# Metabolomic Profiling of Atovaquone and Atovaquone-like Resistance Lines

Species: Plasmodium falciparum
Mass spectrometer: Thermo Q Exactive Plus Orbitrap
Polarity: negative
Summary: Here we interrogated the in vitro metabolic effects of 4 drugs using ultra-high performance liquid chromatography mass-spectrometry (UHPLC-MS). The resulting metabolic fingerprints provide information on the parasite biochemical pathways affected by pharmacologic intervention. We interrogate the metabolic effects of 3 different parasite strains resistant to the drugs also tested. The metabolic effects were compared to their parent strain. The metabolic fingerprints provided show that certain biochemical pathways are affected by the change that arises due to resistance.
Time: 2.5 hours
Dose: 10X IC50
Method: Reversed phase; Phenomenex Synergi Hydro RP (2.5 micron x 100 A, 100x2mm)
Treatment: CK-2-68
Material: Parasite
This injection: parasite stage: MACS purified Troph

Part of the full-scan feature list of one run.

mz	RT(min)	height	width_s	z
254.116	3.47	6.0e5	8	1
115.921	3.47	4.2e5	6	-
185.093	3.47	3.3e5	9	-
146.076	3.47	2.6e5	7	-
100.934	3.47	2.5e5	2	-
384.141	3.47	1.8e5	6	1
146.072	3.47	1.8e5	5	-
376.136	3.47	1.2e5	8	-
247.969	3.47	1.0e5	14	-
481.155	3.48	4.4e5	8	1
230.080	3.48	4.0e5	10	-
237.088	3.48	2.5e5	7	-
146.010	3.49	1.9e5	8	-
459.173	3.49	1.8e5	8	1
146.083	3.49	1.8e5	6	-
96.970	3.50	3.2e5	3	-
329.008	3.52	5.1e5	11	-
114.934	3.52	4.6e5	194	-
100.934	3.52	3.1e5	2	-
561.136	3.52	1.6e5	12	1
215.051	3.52	1.4e5	8	-
327.060	3.52	1.1e5	10	-
429.047	3.53	1.7e5	10	1
213.053	3.54	4.1e5	8	-
420.100	3.54	1.0e5	16	-
274.104	3.55	2.3e5	10	-
567.153	3.55	1.1e5	13	1
258.978	3.56	1.2e5	13	-
246.971	3.58	9.9e4	3	-
285.964	3.59	3.7e5	11	-
118.927	3.59	2.6e5	49	-
146.029	3.59	2.2e5	2	-
203.067	3.59	1.0e5	9	-
146.064	3.60	2.0e5	7	-
266.005	3.60	1.8e5	16	-
244.014	3.61	5.4e5	17	1
311.086	3.61	1.8e5	10	1
353.028	3.62	1.3e5	9	1
314.136	3.62	1.3e5	9	1
359.045	3.62	9.0e4	8	-
229.052	3.64	1.1e5	12	1
250.031	3.66	3.5e5	22	1
217.083	3.66	1.5e5	11	1
482.098	3.70	1.3e5	7	1
326.017	3.70	1.3e5	22	-
404.155	3.71	4.4e5	8	1
289.115	3.73	2.6e5	12	-
156.103	3.76	3.1e5	257	-
143.108	3.76	1.9e5	244	-
181.072	3.76	1.9e5	41	-
181.010	3.76	1.8e5	43	-
156.945	3.76	1.1e5	194	-
269.112	3.76	9.9e4	6	-
191.073	3.76	9.8e4	34	-
373.209	3.80	1.9e5	9	1
296.136	3.85	2.2e5	8	1
88.048	3.92	4.1e5	222	-
127.001	3.92	2.3e5	28	-
242.080	3.92	1.0e5	35	-
169.048	3.93	2.4e5	33	-
218.006	3.93	2.1e5	37	-
156.991	3.93	2.1e5	35	1
198.932	3.93	2.0e5	29	-
140.012	3.94	1.5e5	41	-
201.025	3.94	1.1e5	35	1
219.077	3.99	2.4e5	8	-
203.973	4.01	1.4e5	39	-
305.023	4.01	1.2e5	26	-
223.020	4.02	5.8e5	30	1
234.976	4.02	5.7e5	34	-
299.006	4.02	4.4e5	29	1
178.973	4.02	2.0e5	28	-
236.971	4.02	1.9e5	37	-
202.987	4.02	1.5e5	27	-
143.021	4.02	9.4e4	37	-
274.918	4.03	1.2e5	28	-
276.084	4.05	2.1e5	11	1
250.093	4.09	1.4e5	13	1
341.147	4.11	5.7e5	8	1
312.001	4.19	1.4e5	11	-
236.015	4.20	3.7e5	11	1
431.178	4.20	1.6e5	7	1
219.044	4.24	2.2e5	22	-
301.065	4.24	1.3e5	21	-
132.046	4.25	1.3e5	6	-
247.971	4.25	9.2e4	21	-
132.014	4.27	1.6e5	7	-
132.045	4.30	1.9e5	7	-
363.036	4.32	1.2e5	16	-
270.078	4.32	1.1e5	11	-
125.965	4.32	1.0e5	13	-
303.023	4.32	9.1e4	12	-
114.020	4.33	6.7e5	13	1
317.979	4.33	5.1e5	13	1
271.948	4.33	5.0e5	19	1
143.976	4.33	4.7e5	13	-
265.068	4.33	3.8e5	10	1
309.032	4.33	2.9e5	17	1
442.069	4.33	2.8e5	10	1
136.037	4.33	2.7e5	13	-
